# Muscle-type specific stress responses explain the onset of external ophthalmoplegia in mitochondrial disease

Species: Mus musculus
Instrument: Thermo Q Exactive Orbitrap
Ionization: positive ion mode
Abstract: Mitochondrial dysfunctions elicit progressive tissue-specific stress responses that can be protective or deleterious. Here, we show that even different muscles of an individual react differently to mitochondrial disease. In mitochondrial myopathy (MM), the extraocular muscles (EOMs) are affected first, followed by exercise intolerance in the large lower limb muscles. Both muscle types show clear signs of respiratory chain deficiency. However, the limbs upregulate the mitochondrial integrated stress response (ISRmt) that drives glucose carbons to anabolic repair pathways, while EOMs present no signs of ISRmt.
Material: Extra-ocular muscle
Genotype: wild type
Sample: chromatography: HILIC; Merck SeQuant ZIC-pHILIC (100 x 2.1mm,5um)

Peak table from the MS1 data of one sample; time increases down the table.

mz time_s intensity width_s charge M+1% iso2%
319.096 375 3.0e5 22 1 35 -
221.092 375 2.3e5 15 - - -
203.081 375 1.8e5 11 - - -
83.049 376 1.2e6 26 - - -
138.043 376 5.1e5 5 - - -
263.130 376 2.8e5 30 - - -
330.123 376 2.1e5 22 - - -
237.054 376 1.3e5 12 - - -
311.101 376 1.2e5 16 - - -
714.466 376 1.2e5 13 - - -
159.076 377 3.3e5 14 - - -
384.203 377 3.2e5 16 - - -
237.114 377 2.8e5 16 - - -
137.075 377 2.2e5 20 - - -
118.082 377 1.0e5 9 - - -
183.069 377 9.9e4 9 - - -
159.063 378 5.1e5 14 - - -
120.074 378 3.4e5 21 - - -
112.076 378 3.4e5 27 - - -
303.121 378 3.0e5 26 - - -
137.076 378 1.5e5 8 - - -
298.114 378 1.4e5 15 - - -
313.176 378 1.2e5 16 - - -
72.044 378 9.7e4 26 - - -
191.111 379 1.2e5 35 - - -
139.098 380 7.2e5 16 - - -
297.130 380 2.7e5 14 - - -
246.133 380 1.8e5 35 - - -
161.092 382 9.5e5 16 1 10 -
212.118 382 2.7e5 99 - - -
423.182 382 1.0e5 8 - - -
137.050 383 2.0e6 6 - - -
298.167 383 8.5e5 36 - - -
310.176 383 2.8e5 50 - - -
168.123 383 1.7e5 12 - - -
133.105 383 1.4e5 8 - - -
213.123 383 1.3e5 23 - - -
118.090 383 1.3e5 12 - - -
253.144 383 1.1e5 31 - - -
118.082 383 1.0e5 6 - - -
248.237 384 4.5e5 37 - - -
254.140 384 4.0e5 24 - - -
165.076 384 2.8e5 12 - - -
205.143 384 1.9e5 43 - - -
55.029 384 1.7e5 7 - - -
222.149 384 1.2e5 18 - - -
239.994 384 9.5e4 9 - - -
250.105 385 8.9e5 19 1 13 -
137.003 385 6.7e5 8 - - -
353.145 385 1.3e5 20 - - -
262.110 385 1.1e5 15 - - -
200.237 385 1.0e5 11 - - -
61.040 386 1.4e6 5 - - -
193.143 386 3.5e5 139 - - -
137.031 386 2.4e5 6 - - -
279.159 386 1.0e5 21 - - -
137.061 387 5.6e5 14 - - -
360.107 387 2.1e5 14 - - -
160.031 387 1.7e5 8 - - -
119.035 389 1.2e6 9 - - -
188.164 389 3.0e5 24 - - -
110.035 389 2.3e5 16 - - -
186.185 389 2.2e5 10 - - -
59.073 389 1.6e5 20 - - -
237.097 389 1.2e5 10 - - -
264.124 389 1.2e5 21 - - -
306.264 389 1.1e5 17 - - -
240.109 390 2.3e6 20 1 15 -
311.040 390 3.7e5 23 - - -
177.000 390 3.0e5 21 - - -
149.117 390 2.7e5 24 - - -
231.160 390 2.5e5 19 - - -
105.074 390 2.3e5 33 - - -
224.114 390 2.0e5 13 - - -
136.038 390 1.7e5 15 - - -
73.065 390 1.6e5 31 - - -
200.054 390 1.5e5 19 - - -
94.040 390 1.4e5 9 - - -
198.087 391 1.3e6 15 - - -
178.072 391 1.0e6 16 - - -
154.072 391 6.9e5 14 - - -
182.104 391 5.8e5 14 - - -
163.133 391 5.8e5 29 - - -
176.005 391 2.5e5 16 - - -
140.143 391 2.3e5 13 - - -
211.133 391 2.0e5 13 - - -
167.106 391 1.9e5 12 - - -
188.128 391 1.6e5 9 - - -
67.029 392 1.9e5 17 - - -
280.138 392 1.8e5 20 - - -
137.039 393 2.3e6 14 - - -
187.108 393 1.9e6 17 1 11 -
197.113 393 4.9e5 8 - - -
217.118 393 3.9e5 14 - - -
85.028 393 2.4e5 8 - - -
189.087 393 1.5e5 6 - - -
276.101 394 2.0e6 17 1 10 -
137.053 394 1.7e6 9 - - -
119.035 394 1.2e6 8 - - -
137.001 394 6.5e5 10 - - -
